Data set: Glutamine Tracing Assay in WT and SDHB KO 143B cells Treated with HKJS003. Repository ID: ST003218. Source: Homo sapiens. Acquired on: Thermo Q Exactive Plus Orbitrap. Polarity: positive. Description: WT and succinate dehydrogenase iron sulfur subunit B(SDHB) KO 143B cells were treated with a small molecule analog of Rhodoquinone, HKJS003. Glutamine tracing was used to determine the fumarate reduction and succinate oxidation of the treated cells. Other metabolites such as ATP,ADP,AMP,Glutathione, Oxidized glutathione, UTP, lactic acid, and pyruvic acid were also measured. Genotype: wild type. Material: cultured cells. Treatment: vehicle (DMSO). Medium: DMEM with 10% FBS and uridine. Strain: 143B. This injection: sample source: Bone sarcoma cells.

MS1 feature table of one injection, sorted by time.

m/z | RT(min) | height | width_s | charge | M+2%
70.049 | 12.67 | 5.1e4 | 92 | - | -
279.101 | 12.67 | 4.5e4 | 19 | - | -
99.045 | 12.67 | 4.4e4 | 59 | - | -
377.229 | 12.67 | 3.5e4 | 10 | - | -
272.186 | 12.69 | 5.3e4 | 124 | - | -
124.059 | 12.69 | 5.2e4 | 35 | - | -
188.107 | 12.69 | 3.7e4 | 12 | - | -
225.173 | 12.72 | 6.7e4 | 63 | - | -
262.907 | 12.72 | 5.9e4 | 14 | - | -
223.118 | 12.72 | 5.6e4 | 12 | - | -
268.163 | 12.72 | 4.9e4 | 9 | - | -
105.070 | 12.72 | 4.3e4 | 24 | - | -
130.149 | 12.72 | 3.6e4 | 16 | - | -
84.056 | 12.72 | 3.5e4 | 13 | - | -
94.066 | 12.74 | 3.4e5 | 32 | - | -
108.058 | 12.74 | 8.4e4 | 62 | - | -
236.957 | 12.74 | 7.8e4 | 37 | - | -
175.109 | 12.74 | 7.3e4 | 23 | - | -
399.250 | 12.74 | 6.1e4 | 35 | - | -
133.076 | 12.74 | 5.6e4 | 19 | - | -
119.061 | 12.74 | 4.2e4 | 13 | - | -
137.082 | 12.76 | 1.5e5 | 16 | - | -
167.082 | 12.76 | 4.6e4 | 23 | - | -
217.950 | 12.76 | 4.4e4 | 20 | - | -
149.133 | 12.76 | 3.5e4 | 20 | - | -
94.046 | 12.79 | 1.0e5 | 17 | - | -
137.094 | 12.79 | 7.4e4 | 17 | - | -
400.244 | 12.79 | 5.1e4 | 16 | - | -
139.112 | 12.79 | 4.2e4 | 10 | - | -
232.170 | 12.79 | 4.1e4 | 14 | - | -
137.067 | 12.81 | 3.3e5 | 13 | - | -
137.087 | 12.81 | 1.1e5 | 20 | - | -
141.983 | 12.81 | 5.0e4 | 23 | - | -
173.137 | 12.81 | 4.8e4 | 61 | - | -
159.100 | 12.81 | 4.4e4 | 48 | - | -
117.111 | 12.81 | 4.4e4 | 9 | - | -
114.104 | 12.81 | 4.4e4 | 12 | - | -
133.101 | 12.81 | 4.3e4 | 40 | - | -
191.129 | 12.81 | 3.5e4 | 9 | - | -
175.111 | 12.84 | 1.4e5 | 10 | - | -
137.055 | 12.84 | 1.1e5 | 17 | - | -
137.123 | 12.84 | 7.3e4 | 14 | - | -
108.058 | 12.84 | 6.7e4 | 7 | - | -
134.097 | 12.84 | 5.1e4 | 101 | - | -
179.107 | 12.84 | 4.7e4 | 50 | - | -
127.123 | 12.84 | 4.5e4 | 39 | - | -
139.050 | 12.84 | 4.4e4 | 76 | - | -
213.075 | 12.86 | 6.1e4 | 20 | - | -
93.070 | 12.86 | 4.5e4 | 19 | - | -
116.053 | 12.86 | 4.2e4 | 12 | - | -
150.027 | 12.86 | 4.2e4 | 19 | - | -
74.118 | 12.86 | 4.1e4 | 170 | - | -
259.190 | 12.86 | 3.9e4 | 10 | - | -
141.066 | 12.86 | 3.3e4 | 10 | - | -
219.083 | 12.91 | 2.7e5 | 20 | - | -
238.115 | 12.91 | 1.0e5 | 20 | - | -
612.183 | 12.91 | 6.2e4 | 23 | - | -
121.088 | 12.91 | 5.0e4 | 64 | - | -
300.254 | 12.91 | 4.5e4 | 23 | - | -
213.112 | 12.91 | 4.2e4 | 10 | - | -
130.098 | 12.93 | 2.1e5 | 19 | - | -
130.154 | 12.93 | 1.3e5 | 75 | - | -
162.091 | 12.93 | 5.8e4 | 14 | - | -
237.081 | 12.93 | 5.3e4 | 17 | - | -
154.134 | 12.93 | 3.1e4 | 19 | - | -
176.117 | 12.96 | 3.6e5 | 23 | - | -
219.109 | 12.96 | 2.7e5 | 20 | - | -
158.093 | 12.96 | 2.3e5 | 19 | - | -
317.060 | 12.96 | 5.3e4 | 19 | - | -
166.098 | 12.96 | 4.8e4 | 62 | - | -
714.809 | 12.96 | 4.5e4 | 13 | - | -
126.077 | 12.96 | 4.3e4 | 9 | - | -
175.127 | 12.98 | 1.6e5 | 22 | - | -
222.112 | 12.98 | 5.7e4 | 39 | - | -
317.047 | 12.98 | 5.4e4 | 9 | - | -
295.078 | 12.98 | 5.0e4 | 9 | - | -
168.077 | 12.98 | 4.9e4 | 12 | - | -
102.055 | 12.98 | 4.9e4 | 30 | - | -
152.118 | 12.98 | 4.2e4 | 29 | - | -
131.070 | 12.98 | 3.8e4 | 16 | - | -
225.149 | 12.98 | 3.7e4 | 7 | - | -
151.035 | 13.00 | 3.7e5 | 46 | - | -
205.004 | 13.00 | 4.0e4 | 20 | - | -
220.133 | 13.03 | 5.7e4 | 133 | - | -
120.091 | 13.03 | 4.3e4 | 13 | - | -
106.087 | 13.03 | 3.8e4 | 12 | - | -
215.176 | 13.03 | 3.6e4 | 14 | - | -
108.058 | 13.05 | 9.3e4 | 23 | - | -
118.091 | 13.05 | 4.9e4 | 22 | - | -
169.097 | 13.05 | 4.2e4 | 7 | - | -
215.158 | 13.05 | 3.6e4 | 20 | - | -
75.103 | 13.08 | 5.8e4 | 10 | - | -
242.907 | 13.08 | 4.7e4 | 12 | - | -
144.066 | 13.10 | 4.0e4 | 25 | - | -
144.077 | 13.10 | 3.5e4 | 13 | - | -
131.082 | 13.10 | 3.5e4 | 19 | - | -
130.050 | 13.12 | 4.7e4 | 69 | - | -
127.050 | 13.12 | 4.5e4 | 16 | - | -
239.164 | 13.12 | 3.9e4 | 27 | - | -
99.045 | 13.15 | 5.0e4 | 48 | - | -
103.006 | 13.15 | 4.5e4 | 42 | - | -
106.053 | 13.15 | 4.5e4 | 27 | - | -
438.379 | 13.15 | 3.6e4 | 33 | - | -
157.086 | 13.17 | 5.8e4 | 95 | - | -
200.201 | 13.17 | 5.0e4 | 59 | - | -
214.180 | 13.17 | 4.7e4 | 124 | - | -
377.229 | 13.17 | 3.8e4 | 13 | - | -
84.064 | 13.17 | 3.7e4 | 14 | - | -
190.108 | 13.17 | 3.5e4 | 9 | - | -
115.076 | 13.17 | 3.4e4 | 13 | - | -
135.117 | 13.20 | 5.2e4 | 52 | - | -
193.144 | 13.20 | 3.5e4 | 7 | - | -
183.113 | 13.20 | 3.4e4 | 20 | - | -
104.107 | 13.22 | 2.4e5 | 10 | - | -
118.082 | 13.22 | 4.6e4 | 36 | - | -
151.112 | 13.22 | 4.2e4 | 16 | - | -
180.904 | 13.24 | 5.1e4 | 77 | - | -
167.082 | 13.24 | 3.5e4 | 16 | - | -
279.102 | 13.27 | 4.2e4 | 22 | - | -
374.904 | 13.27 | 3.8e4 | 20 | - | -
126.055 | 13.27 | 3.6e4 | 17 | - | -
186.124 | 13.27 | 3.3e4 | 19 | - | -
145.170 | 13.29 | 3.8e4 | 16 | - | -
163.033 | 13.32 | 4.0e4 | 9 | - | -
130.168 | 13.32 | 2.9e4 | 9 | - | -
138.055 | 13.34 | 5.4e4 | 142 | - | -
262.907 | 13.34 | 5.0e4 | 48 | - | -
217.950 | 13.34 | 4.7e4 | 27 | - | -
186.912 | 13.34 | 4.4e4 | 51 | - | -
222.149 | 13.34 | 3.9e4 | 12 | - | -
107.967 | 13.34 | 3.5e4 | 23 | - | -
110.055 | 13.34 | 3.0e4 | 9 | - | -
138.128 | 13.34 | 2.9e4 | 20 | - | -
108.058 | 13.37 | 8.9e4 | 23 | - | -
198.149 | 13.37 | 5.1e4 | 111 | - | -
73.029 | 13.37 | 4.0e4 | 17 | - | -
242.999 | 13.37 | 3.9e4 | 9 | - | -
148.076 | 13.37 | 3.4e4 | 12 | - | -
237.955 | 13.39 | 5.3e4 | 188 | - | -
200.013 | 13.39 | 5.1e4 | 56 | - | -
165.139 | 13.39 | 4.0e4 | 32 | - | -
197.129 | 13.39 | 4.0e4 | 6 | - | -
189.135 | 13.41 | 1.4e5 | 19 | - | -
222.921 | 13.41 | 4.7e4 | 117 | - | -
242.907 | 13.41 | 4.6e4 | 23 | - | -
304.176 | 13.41 | 4.2e4 | 48 | - | -
253.216 | 13.41 | 3.3e4 | 14 | - | -
216.123 | 13.44 | 4.2e4 | 16 | - | -
227.128 | 13.44 | 3.9e4 | 14 | - | -
74.103 | 13.46 | 6.8e4 | 27 | - | -
160.984 | 13.46 | 4.3e4 | 26 | - | -
156.081 | 13.46 | 4.3e4 | 14 | - | -
761.221 | 13.46 | 4.2e4 | 27 | - | -
225.173 | 13.46 | 4.1e4 | 68 | - | -
133.080 | 13.46 | 3.4e4 | 13 | - | -
300.253 | 13.46 | 3.2e4 | 6 | - | -
136.064 | 13.49 | 6.3e4 | 22 | - | -
113.104 | 13.51 | 3.2e4 | 10 | - | -
106.053 | 13.53 | 5.0e4 | 42 | - | -
311.295 | 13.53 | 4.6e4 | 42 | - | -
259.191 | 13.53 | 3.8e4 | 26 | - | -
74.102 | 13.56 | 4.5e4 | 17 | - | -
210.113 | 13.56 | 4.2e4 | 10 | - | -
150.103 | 13.56 | 3.8e4 | 22 | - | -
84.064 | 13.56 | 3.7e4 | 26 | - | -
222.149 | 13.56 | 3.3e4 | 17 | - | -
153.077 | 13.58 | 3.5e4 | 29 | - | -
74.102 | 13.61 | 8.4e4 | 52 | - | -
117.139 | 13.61 | 4.8e4 | 38 | - | -
130.168 | 13.61 | 4.0e4 | 22 | - | -
215.158 | 13.63 | 4.7e4 | 62 | - | -
350.327 | 13.63 | 4.2e4 | 29 | - | -
253.180 | 13.65 | 4.1e4 | 25 | - | -
237.149 | 13.65 | 3.4e4 | 19 | - | -
252.163 | 13.68 | 1.2e5 | 23 | - | -
84.056 | 13.68 | 5.3e4 | 98 | - | -
761.220 | 13.68 | 4.6e4 | 10 | - | -
399.250 | 13.68 | 4.6e4 | 39 | - | -
294.228 | 13.68 | 4.0e4 | 9 | - | -
119.086 | 13.70 | 9.0e4 | 46 | - | -
100.040 | 13.70 | 6.5e4 | 64 | - | -
85.065 | 13.70 | 3.7e4 | 20 | - | -
267.195 | 13.70 | 3.1e4 | 14 | - | -
197.009 | 13.73 | 4.6e4 | 40 | - | -
283.263 | 13.73 | 2.9e4 | 14 | - | -
99.100 | 13.75 | 4.5e4 | 43 | - | -
106.087 | 13.75 | 4.2e4 | 45 | - | -
139.112 | 13.75 | 3.6e4 | 20 | - | -
140.071 | 13.75 | 3.4e4 | 16 | - | -
75.103 | 13.77 | 4.7e4 | 30 | - | -
167.082 | 13.77 | 4.6e4 | 39 | - | -
168.077 | 13.77 | 4.0e4 | 14 | - | -
73.029 | 13.80 | 5.1e4 | 51 | - | -
178.086 | 13.80 | 4.9e4 | 66 | - | -
157.994 | 13.80 | 3.2e4 | 23 | - | -
108.058 | 13.82 | 7.4e4 | 14 | - | -
133.105 | 13.82 | 5.1e4 | 82 | - | -
200.201 | 13.82 | 4.8e4 | 19 | - | -
111.021 | 13.82 | 4.3e4 | 29 | - | -
93.070 | 13.82 | 4.1e4 | 42 | - | -
155.082 | 13.82 | 3.9e4 | 13 | - | -
213.112 | 13.82 | 3.3e4 | 13 | - | -
230.139 | 13.82 | 2.8e4 | 14 | - | -
114.105 | 13.85 | 5.6e4 | 192 | - | -
118.091 | 13.85 | 5.1e4 | 9 | - | -
165.139 | 13.85 | 4.9e4 | 16 | - | -
165.128 | 13.85 | 4.4e4 | 7 | - | -
113.112 | 13.85 | 4.2e4 | 20 | - | -
154.134 | 13.85 | 3.9e4 | 25 | - | -
165.091 | 13.85 | 3.8e4 | 22 | - | -
358.234 | 13.85 | 3.8e4 | 19 | - | -
214.144 | 13.85 | 3.1e4 | 19 | - | -
127.123 | 13.87 | 4.5e4 | 26 | - | -
99.081 | 13.87 | 3.4e4 | 26 | - | -
218.139 | 13.87 | 2.9e4 | 10 | - | -
141.066 | 13.92 | 4.4e4 | 52 | - | -
210.149 | 13.92 | 3.7e4 | 17 | - | -
137.082 | 13.92 | 2.7e4 | 19 | - | -
130.155 | 13.94 | 1.3e5 | 14 | - | -
244.154 | 13.94 | 3.8e4 | 16 | - | -
116.144 | 13.97 | 4.2e4 | 22 | - | -
152.118 | 13.97 | 3.3e4 | 16 | - | -
145.170 | 13.97 | 3.3e4 | 14 | - | -
208.170 | 13.97 | 3.2e4 | 13 | - | -
124.059 | 13.97 | 3.2e4 | 19 | - | -
119.086 | 13.99 | 8.7e4 | 30 | - | -
98.080 | 13.99 | 3.3e4 | 13 | - | -
217.950 | 13.99 | 3.3e4 | 20 | - | -
159.100 | 14.02 | 4.4e4 | 35 | - | -
118.091 | 14.02 | 4.1e4 | 10 | - | -
216.123 | 14.02 | 4.1e4 | 59 | - | -
166.098 | 14.02 | 3.7e4 | 9 | - | -
205.004 | 14.02 | 3.6e4 | 10 | - | -
115.076 | 14.02 | 3.2e4 | 13 | - | -
75.103 | 14.04 | 4.7e4 | 16 | - | -
198.113 | 14.04 | 4.5e4 | 71 | - | -
108.058 | 14.06 | 7.6e4 | 17 | - | -
149.133 | 14.06 | 4.9e4 | 32 | - | -
283.227 | 14.06 | 3.7e4 | 10 | - | -
155.082 | 14.06 | 3.5e4 | 25 | - | -
185.154 | 14.06 | 3.3e4 | 22 | - | -
190.108 | 14.09 | 5.3e4 | 61 | - | -
106.033 | 14.09 | 4.4e4 | 12 | - | -
242.907 | 14.09 | 3.8e4 | 13 | - | -
88.074 | 14.14 | 5.2e4 | 9 | - | -
171.142 | 14.14 | 4.1e4 | 19 | - | -
127.112 | 14.16 | 5.5e4 | 94 | - | -
117.066 | 14.16 | 3.8e4 | 36 | - | -
102.055 | 14.16 | 3.5e4 | 23 | - | -
176.107 | 14.16 | 3.0e4 | 13 | - | -
221.154 | 14.16 | 2.9e4 | 7 | - | -
168.113 | 14.16 | 2.8e4 | 9 | - | -
165.049 | 14.16 | 2.7e4 | 7 | - | -
151.112 | 14.18 | 5.3e4 | 25 | - | -
181.015 | 14.18 | 4.4e4 | 26 | - | -
186.185 | 14.18 | 4.2e4 | 27 | - | -
191.129 | 14.21 | 4.4e4 | 29 | - | -
314.105 | 14.21 | 4.1e4 | 25 | - | -
117.139 | 14.21 | 3.8e4 | 14 | - | -
230.139 | 14.21 | 3.7e4 | 17 | - | -
186.912 | 14.21 | 3.5e4 | 17 | - | -
130.155 | 14.23 | 1.2e5 | 6 | - | -
262.907 | 14.23 | 4.0e4 | 25 | - | -
160.153 | 14.23 | 3.8e4 | 13 | - | -
215.128 | 14.23 | 3.4e4 | 9 | - | -
193.144 | 14.23 | 3.2e4 | 20 | - | -
213.112 | 14.23 | 3.1e4 | 19 | - | -
126.055 | 14.26 | 5.5e4 | 45 | - | -
163.033 | 14.26 | 5.0e4 | 40 | - | -
241.155 | 14.28 | 4.7e4 | 116 | - | -
130.155 | 14.30 | 1.1e5 | 6 | - | -
89.055 | 14.30 | 5.1e4 | 38 | - | -
253.180 | 14.30 | 4.3e4 | 66 | - | -
399.250 | 14.30 | 3.3e4 | 12 | - | -
214.981 | 14.33 | 5.1e4 | 84 | - | -
179.107 | 14.33 | 4.4e4 | 95 | - | -
153.077 | 14.33 | 4.3e4 | 20 | - | -
130.050 | 14.33 | 3.6e4 | 12 | - | -
222.149 | 14.35 | 3.8e4 | 12 | - | -
377.229 | 14.35 | 3.5e4 | 59 | - | -
145.142 | 14.38 | 5.7e4 | 198 | - | -
151.076 | 14.38 | 3.6e4 | 14 | - | -
213.112 | 14.40 | 4.2e4 | 10 | - | -
131.070 | 14.40 | 4.0e4 | 45 | - | -
148.076 | 14.40 | 3.7e4 | 20 | - | -
144.066 | 14.40 | 3.2e4 | 12 | - | -
200.013 | 14.43 | 4.7e4 | 38 | - | -
130.169 | 14.43 | 4.2e4 | 7 | - | -
178.086 | 14.45 | 5.4e4 | 48 | - | -
75.103 | 14.45 | 4.3e4 | 10 | - | -
167.082 | 14.45 | 4.3e4 | 10 | - | -
274.201 | 14.45 | 3.4e4 | 19 | - | -
187.144 | 14.45 | 3.1e4 | 12 | - | -
126.078 | 14.47 | 6.3e4 | 126 | - | -
162.091 | 14.47 | 3.3e4 | 17 | - | -
436.342 | 14.47 | 3.2e4 | 16 | - | -
258.170 | 14.47 | 3.0e4 | 13 | - | -
119.086 | 14.50 | 1.0e5 | 10 | - | -
108.058 | 14.50 | 9.3e4 | 20 | - | -
391.284 | 14.50 | 5.6e4 | 118 | - | -
165.091 | 14.50 | 4.3e4 | 32 | - | -
140.071 | 14.50 | 4.0e4 | 40 | - | -
217.950 | 14.50 | 3.9e4 | 9 | - | -
237.149 | 14.50 | 3.6e4 | 14 | - | -
239.164 | 14.52 | 4.8e4 | 120 | - | -
210.149 | 14.52 | 4.6e4 | 26 | - | -
304.176 | 14.52 | 4.5e4 | 10 | - | -
139.112 | 14.52 | 3.9e4 | 13 | - | -
210.113 | 14.52 | 3.6e4 | 17 | - | -
141.114 | 14.55 | 9.0e4 | 84 | - | -
612.183 | 14.55 | 5.8e4 | 16 | - | -
150.103 | 14.55 | 3.7e4 | 33 | - | -
127.123 | 14.57 | 5.4e4 | 78 | - | -
165.127 | 14.57 | 4.5e4 | 33 | - | -
242.907 | 14.57 | 3.3e4 | 10 | - | -
130.154 | 14.59 | 1.3e5 | 68 | - | -
280.984 | 14.59 | 6.0e4 | 157 | - | -
93.070 | 14.59 | 4.1e4 | 12 | - | -
113.104 | 14.59 | 3.3e4 | 7 | - | -
133.105 | 14.62 | 5.4e4 | 22 | - | -
193.144 | 14.62 | 4.2e4 | 22 | - | -
155.082 | 14.62 | 3.8e4 | 12 | - | -
215.158 | 14.62 | 3.6e4 | 35 | - | -
188.111 | 14.62 | 3.5e4 | 19 | - | -
197.009 | 14.64 | 4.5e4 | 35 | - | -
107.061 | 14.67 | 4.5e4 | 36 | - | -
104.107 | 14.69 | 1.6e5 | 9 | - | -
130.154 | 14.69 | 1.4e5 | 42 | - | -
141.113 | 14.69 | 7.5e4 | 12 | - | -
108.058 | 14.69 | 7.5e4 | 23 | - | -
120.056 | 14.69 | 4.3e4 | 25 | - | -
84.064 | 14.69 | 4.0e4 | 12 | - | -
119.086 | 14.71 | 8.1e4 | 10 | - | -
122.060 | 14.71 | 5.4e4 | 110 | - | -
171.157 | 14.71 | 5.2e4 | 53 | - | -
222.112 | 14.71 | 5.2e4 | 79 | - | -
227.128 | 14.71 | 4.5e4 | 32 | - | -
213.112 | 14.71 | 3.6e4 | 14 | - | -
761.221 | 14.74 | 5.5e4 | 52 | - | -
73.029 | 14.74 | 5.0e4 | 38 | - | -
177.128 | 14.74 | 4.9e4 | 65 | - | -
159.100 | 14.74 | 4.9e4 | 7 | - | -
222.149 | 14.74 | 4.8e4 | 10 | - | -
141.066 | 14.74 | 3.8e4 | 10 | - | -
165.139 | 14.74 | 3.7e4 | 26 | - | -
145.170 | 14.74 | 3.6e4 | 27 | - | -
74.102 | 14.76 | 5.9e4 | 42 | - | -
118.091 | 14.76 | 4.3e4 | 30 | - | -
179.143 | 14.76 | 3.3e4 | 16 | - | -
131.165 | 14.79 | 6.4e4 | 36 | - | -
165.102 | 14.79 | 6.2e4 | 337 | - | -
180.904 | 14.79 | 4.0e4 | 27 | - | -
148.076 | 14.81 | 3.9e4 | 12 | - | -
196.170 | 14.83 | 4.7e4 | 92 | - | -
202.922 | 14.83 | 4.5e4 | 30 | - | -
149.133 | 14.83 | 4.4e4 | 26 | - | -
265.216 | 14.83 | 4.2e4 | 6 | - | -
181.015 | 14.83 | 3.8e4 | 32 | - | -
118.082 | 14.86 | 5.0e4 | 97 | - | -
131.070 | 14.86 | 4.5e4 | 16 | - | -
162.907 | 14.86 | 4.0e4 | 16 | - | -
225.173 | 14.86 | 3.8e4 | 7 | - | -
132.081 | 14.86 | 3.6e4 | 20 | - | -
156.081 | 14.86 | 3.3e4 | 10 | - | -
198.113 | 14.88 | 4.2e4 | 25 | - | -
475.957 | 14.88 | 3.7e4 | 9 | - | -
239.201 | 14.91 | 5.5e4 | 163 | - | -
137.065 | 14.91 | 4.7e4 | 52 | - | -
186.185 | 14.91 | 4.2e4 | 20 | - | -
119.086 | 14.93 | 1.0e5 | 10 | - | -
283.263 | 14.93 | 4.4e4 | 12 | - | -
191.129 | 14.93 | 3.4e4 | 9 | - | -
253.216 | 14.93 | 3.4e4 | 23 | - | -
167.082 | 14.93 | 3.0e4 | 9 | - | -
106.087 | 14.95 | 4.3e4 | 25 | - | -
129.055 | 14.95 | 3.9e4 | 16 | - | -
168.077 | 14.95 | 3.9e4 | 61 | - | -
130.050 | 14.95 | 3.8e4 | 14 | - | -
229.236 | 14.95 | 3.6e4 | 25 | - | -
107.967 | 14.98 | 5.4e4 | 84 | - | -
168.113 | 14.98 | 3.9e4 | 29 | - | -
166.098 | 15.00 | 5.8e4 | 59 | - | -
304.176 | 15.00 | 4.4e4 | 45 | - | -
267.232 | 15.00 | 4.2e4 | 20 | - | -
141.066 | 15.00 | 3.8e4 | 17 | - | -
232.155 | 15.03 | 4.4e4 | 25 | - | -
151.076 | 15.05 | 4.4e4 | 33 | - | -
222.149 | 15.05 | 4.0e4 | 14 | - | -
162.092 | 15.05 | 4.0e4 | 35 | - | -
225.173 | 15.05 | 3.6e4 | 12 | - | -
108.058 | 15.08 | 7.4e4 | 14 | - | -
296.926 | 15.08 | 5.2e4 | 10 | - | -
151.112 | 15.08 | 4.8e4 | 51 | - | -
187.097 | 15.08 | 4.5e4 | 38 | - | -
152.118 | 15.08 | 3.6e4 | 14 | - | -
171.157 | 15.12 | 5.0e4 | 27 | - | -
116.144 | 15.12 | 4.1e4 | 14 | - | -
138.055 | 15.15 | 4.4e4 | 35 | - | -
89.055 | 15.15 | 4.4e4 | 19 | - | -
230.139 | 15.15 | 4.0e4 | 12 | - | -
